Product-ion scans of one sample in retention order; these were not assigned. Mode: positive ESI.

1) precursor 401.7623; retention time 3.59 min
| m/z | rel. int. |
|---|---|
| 116.068 | 128 |
| 126.057 | 37 |
| 130.064 | 37 |
| 132.102 | 51 |
| 166.059 | 38 |
| 173.089 | 47 |
| 178.139 | 41 |
| 183.151 | 65 |
| 211.138 | 47 |
| 223.158 | 62 |
| 229.082 | 40 |
| 229.156 | 999 |
| 230.157 | 136 |
| 234.122 | 63 |
| 244.096 | 39 |
| 244.132 | 54 |
| 251.151 | 222 |
| 252.139 | 68 |
| 261.132 | 129 |
| 279.147 | 45 |
| 321.112 | 37 |
| 324.226 | 49 |
| 364.237 | 159 |
| 365.238 | 90 |
| 366.170 | 36 |
| 376.197 | 90 |
| 377.197 | 39 |
| 386.144 | 41 |

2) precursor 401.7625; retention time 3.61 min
| m/z | rel. int. |
|---|---|
| 116.070 | 686 |
| 120.068 | 139 |
| 120.078 | 135 |
| 157.140 | 124 |
| 166.085 | 178 |
| 196.073 | 135 |
| 211.146 | 137 |
| 215.133 | 135 |
| 221.092 | 126 |
| 221.110 | 120 |
| 223.155 | 199 |
| 224.156 | 129 |
| 229.115 | 214 |
| 229.157 | 999 |
| 230.099 | 141 |
| 230.150 | 131 |
| 234.126 | 168 |
| 244.133 | 151 |
| 249.091 | 193 |
| 251.147 | 145 |
| 279.198 | 120 |
| 298.129 | 126 |
| 312.848 | 201 |
| 331.167 | 153 |
| 335.194 | 153 |
| 338.181 | 160 |
| 362.197 | 149 |
| 369.161 | 143 |

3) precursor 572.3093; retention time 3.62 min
| m/z | rel. int. |
|---|---|
| 110.076 | 51 |
| 116.072 | 70 |
| 147.076 | 53 |
| 197.091 | 87 |
| 199.104 | 44 |
| 215.143 | 55 |
| 227.106 | 49 |
| 229.155 | 999 |
| 230.116 | 334 |
| 230.159 | 142 |
| 231.161 | 41 |
| 244.117 | 93 |
| 245.114 | 119 |
| 255.113 | 52 |
| 263.142 | 47 |
| 277.146 | 40 |
| 284.139 | 44 |
| 316.165 | 43 |
| 330.206 | 55 |
| 337.227 | 57 |
| 342.183 | 57 |
| 344.174 | 144 |
| 365.217 | 58 |
| 366.223 | 42 |
| 475.242 | 56 |
| 570.267 | 50 |
| 570.384 | 67 |
| 572.310 | 85 |

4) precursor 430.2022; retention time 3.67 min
| m/z | rel. int. |
|---|---|
| 116.067 | 185 |
| 120.081 | 117 |
| 132.100 | 94 |
| 148.056 | 97 |
| 165.078 | 82 |
| 180.104 | 134 |
| 181.094 | 104 |
| 182.093 | 94 |
| 183.115 | 84 |
| 199.106 | 79 |
| 209.091 | 241 |
| 212.080 | 95 |
| 215.141 | 174 |
| 229.152 | 999 |
| 230.164 | 196 |
| 236.125 | 79 |
| 239.137 | 77 |
| 247.129 | 107 |
| 249.119 | 94 |
| 263.106 | 80 |
| 292.126 | 94 |
| 299.107 | 119 |
| 299.160 | 156 |
| 309.146 | 85 |
| 325.160 | 170 |
| 340.151 | 81 |
| 355.153 | 89 |
| 430.201 | 478 |

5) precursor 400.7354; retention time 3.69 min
| m/z | rel. int. |
|---|---|
| 85.054 | 61 |
| 86.101 | 65 |
| 110.072 | 72 |
| 116.070 | 999 |
| 126.065 | 68 |
| 157.133 | 70 |
| 171.103 | 64 |
| 173.107 | 59 |
| 174.106 | 63 |
| 175.105 | 77 |
| 183.138 | 64 |
| 184.145 | 58 |
| 195.114 | 61 |
| 205.084 | 69 |
| 210.123 | 63 |
| 215.139 | 94 |
| 229.152 | 164 |
| 230.154 | 64 |
| 232.190 | 58 |
| 244.125 | 81 |
| 256.102 | 79 |
| 266.095 | 58 |
| 274.160 | 59 |
| 329.209 | 112 |
| 334.180 | 71 |
| 335.197 | 68 |
| 362.181 | 438 |
| 366.202 | 67 |

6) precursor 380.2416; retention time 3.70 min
| m/z | rel. int. |
|---|---|
| 102.056 | 98 |
| 116.073 | 362 |
| 118.089 | 89 |
| 162.064 | 78 |
| 163.076 | 78 |
| 180.112 | 999 |
| 181.117 | 114 |
| 190.099 | 87 |
| 211.126 | 84 |
| 217.144 | 98 |
| 222.087 | 87 |
| 229.114 | 74 |
| 229.154 | 925 |
| 240.163 | 75 |
| 245.128 | 99 |
| 247.122 | 92 |
| 247.144 | 81 |
| 250.153 | 78 |
| 259.027 | 78 |
| 264.142 | 124 |
| 275.147 | 129 |
| 293.195 | 174 |
| 294.205 | 77 |
| 308.186 | 75 |
| 321.190 | 327 |
| 339.142 | 77 |
| 344.184 | 89 |
| 378.199 | 126 |

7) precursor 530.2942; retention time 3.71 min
| m/z | rel. int. |
|---|---|
| 116.072 | 213 |
| 120.078 | 61 |
| 155.079 | 120 |
| 167.120 | 48 |
| 183.149 | 106 |
| 188.075 | 60 |
| 195.112 | 97 |
| 213.166 | 76 |
| 215.137 | 360 |
| 217.135 | 55 |
| 226.125 | 61 |
| 227.111 | 54 |
| 229.118 | 131 |
| 229.156 | 999 |
| 230.159 | 129 |
| 238.174 | 52 |
| 239.175 | 75 |
| 244.131 | 72 |
| 245.125 | 85 |
| 292.133 | 65 |
| 305.148 | 56 |
| 325.190 | 81 |
| 328.229 | 52 |
| 410.183 | 54 |
| 420.221 | 54 |
| 504.296 | 81 |
| 527.247 | 51 |
| 530.292 | 402 |

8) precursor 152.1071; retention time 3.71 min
| m/z | rel. int. |
|---|---|
| 151.089 | 162 |
| 152.076 | 165 |
| 152.109 | 999 |

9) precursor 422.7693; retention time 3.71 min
| m/z | rel. int. |
|---|---|
| 102.042 | 190 |
| 106.052 | 190 |
| 116.067 | 268 |
| 118.089 | 172 |
| 170.114 | 142 |
| 171.150 | 410 |
| 177.101 | 188 |
| 190.121 | 186 |
| 199.134 | 192 |
| 207.111 | 170 |
| 208.117 | 133 |
| 221.178 | 298 |
| 229.126 | 362 |
| 229.154 | 999 |
| 230.154 | 261 |
| 240.132 | 190 |
| 244.118 | 131 |
| 245.132 | 186 |
| 247.153 | 229 |
| 265.165 | 339 |
| 268.089 | 131 |
| 275.151 | 202 |
| 309.173 | 181 |
| 313.051 | 142 |
| 334.170 | 183 |
| 378.229 | 137 |
| 406.246 | 181 |
| 421.244 | 135 |

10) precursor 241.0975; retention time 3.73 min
| m/z | rel. int. |
|---|---|
| 120.042 | 338 |
| 167.063 | 343 |
| 168.070 | 252 |
| 169.083 | 181 |
| 183.174 | 295 |
| 185.064 | 257 |
| 194.079 | 171 |
| 197.120 | 262 |
| 211.082 | 999 |
| 213.072 | 309 |
| 223.031 | 247 |
| 223.090 | 538 |
| 224.092 | 533 |

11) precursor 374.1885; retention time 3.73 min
| m/z | rel. int. |
|---|---|
| 86.093 | 89 |
| 116.070 | 999 |
| 118.084 | 41 |
| 120.081 | 43 |
| 136.077 | 140 |
| 137.079 | 47 |
| 170.119 | 46 |
| 172.086 | 59 |
| 186.167 | 41 |
| 205.092 | 43 |
| 211.143 | 51 |
| 217.134 | 47 |
| 229.147 | 127 |
| 231.068 | 45 |
| 231.113 | 103 |
| 233.126 | 171 |
| 234.138 | 99 |
| 243.082 | 53 |
| 261.122 | 180 |
| 262.130 | 55 |
| 270.274 | 44 |
| 279.115 | 94 |
| 279.138 | 63 |
| 307.116 | 46 |
| 315.116 | 82 |
| 345.192 | 41 |
| 349.216 | 41 |
| 372.216 | 115 |

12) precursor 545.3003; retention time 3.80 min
| m/z | rel. int. |
|---|---|
| 86.076 | 116 |
| 104.053 | 133 |
| 116.071 | 649 |
| 120.080 | 169 |
| 173.118 | 205 |
| 193.130 | 130 |
| 201.123 | 324 |
| 211.144 | 176 |
| 215.144 | 139 |
| 218.139 | 143 |
| 229.114 | 143 |
| 229.154 | 999 |
| 230.161 | 221 |
| 233.129 | 130 |
| 234.134 | 114 |
| 235.119 | 139 |
| 244.121 | 182 |
| 245.111 | 303 |
| 286.138 | 117 |
| 286.168 | 264 |
| 300.190 | 316 |
| 301.193 | 138 |
| 315.131 | 152 |
| 326.161 | 135 |
| 326.208 | 295 |
| 383.233 | 440 |
| 463.254 | 186 |
| 543.334 | 187 |

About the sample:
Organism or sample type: Staphylococcus gallinarum
MS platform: maXis
Setting: healthy human skin isolate
Extract: methanol
Material: bacterial culture supernatant extract
Medium: Tryptic Soy Broth
Study: Staphylococcus healthy skin isolates
